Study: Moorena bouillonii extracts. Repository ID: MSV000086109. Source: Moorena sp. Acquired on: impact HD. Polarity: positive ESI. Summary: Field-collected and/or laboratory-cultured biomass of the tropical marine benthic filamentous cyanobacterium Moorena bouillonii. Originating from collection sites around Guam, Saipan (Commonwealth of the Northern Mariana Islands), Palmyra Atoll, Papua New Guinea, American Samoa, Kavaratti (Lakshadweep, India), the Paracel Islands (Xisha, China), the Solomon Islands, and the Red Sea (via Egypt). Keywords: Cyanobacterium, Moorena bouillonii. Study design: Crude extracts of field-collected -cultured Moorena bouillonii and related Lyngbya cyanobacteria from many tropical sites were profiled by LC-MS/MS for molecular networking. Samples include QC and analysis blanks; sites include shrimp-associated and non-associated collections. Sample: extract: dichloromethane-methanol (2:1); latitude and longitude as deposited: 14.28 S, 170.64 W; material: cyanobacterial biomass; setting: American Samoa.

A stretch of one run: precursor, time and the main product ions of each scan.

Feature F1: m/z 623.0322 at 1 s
289.9328 59
331.9447 115
351.9520 91
393.9643 207
413.9709 138
415.9673 122
455.9829 172
457.9784 62
475.9899 198
477.9854 334
540.0047 904
541.0070 94
558.0156 293
623.0319 999

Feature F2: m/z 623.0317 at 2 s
289.9323 59
331.9443 110
351.9516 80
393.9641 189
413.9715 114
415.9666 120
455.9828 176
457.9795 49
475.9903 185
477.9856 324
540.0043 833
541.0056 97
558.0148 280
623.0314 999

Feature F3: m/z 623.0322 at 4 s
289.9318 58
331.9445 113
351.9518 73
393.9641 189
413.9704 121
415.9667 108
455.9836 164
457.9801 58
475.9903 197
477.9857 324
540.0045 843
541.0071 99
558.0153 294
623.0318 999

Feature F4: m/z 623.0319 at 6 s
289.9306 57
331.9447 92
351.9518 78
393.9643 183
413.9710 118
415.9663 122
455.9826 157
457.9796 49
475.9896 189
477.9855 330
540.0040 835
541.0073 89
558.0148 264
623.0314 999

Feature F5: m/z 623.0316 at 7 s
289.9310 55
331.9445 108
351.9511 74
393.9643 216
413.9708 137
415.9664 115
455.9832 170
457.9799 60
475.9895 196
477.9851 342
540.0042 867
541.0066 84
558.0154 274
623.0316 999

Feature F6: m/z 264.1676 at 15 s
114.0301 42
136.0388 52
146.9490 62
150.0542 999
151.0554 43
166.1018 192
172.1141 33
184.1141 234
190.0887 57
206.0290 197
228.1424 189
246.1549 161
247.1617 35
262.1197 53

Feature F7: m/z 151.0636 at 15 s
83.0286 162
94.0345 64
95.0289 64
96.0381 52
106.0393 77
107.0214 469
108.0526 57
109.0120 163
123.0659 157
127.0246 244
128.0255 66
134.0356 49
135.0063 197
151.0638 999

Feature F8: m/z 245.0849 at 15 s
102.0631 92
109.9969 122
113.0071 399
117.0289 47
127.0243 999
128.0290 69
184.0439 54
203.0370 54
245.0842 122

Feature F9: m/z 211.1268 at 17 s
70.0314 451
86.0649 370
98.0308 798
114.0647 252
137.0468 53
138.1034 789
153.0441 140
154.0512 999
155.0575 100
155.1323 162
166.0989 75
183.1303 377
194.1010 69
211.1272 928

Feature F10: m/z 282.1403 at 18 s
92.0195 338
108.0161 682
109.0202 334
124.0613 938
125.0634 509
155.9891 287
156.9927 260
186.0146 209
204.0257 391
205.0282 444
214.0999 228
250.1111 999
280.0818 247
282.1401 489

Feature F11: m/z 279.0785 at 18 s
92.0193 246
95.0306 39
108.0163 614
109.0197 38
122.0448 75
123.0526 40
124.0610 999
125.0637 63
155.9889 488
186.0139 287
204.0257 579
205.0284 44
213.0964 210
279.0784 141

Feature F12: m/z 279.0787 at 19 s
92.0195 294
95.0310 54
108.0164 653
110.0322 46
122.0453 82
123.0528 39
124.0610 999
125.0638 62
155.9892 420
156.9925 40
186.0139 261
204.0260 486
213.0962 198
279.0782 110
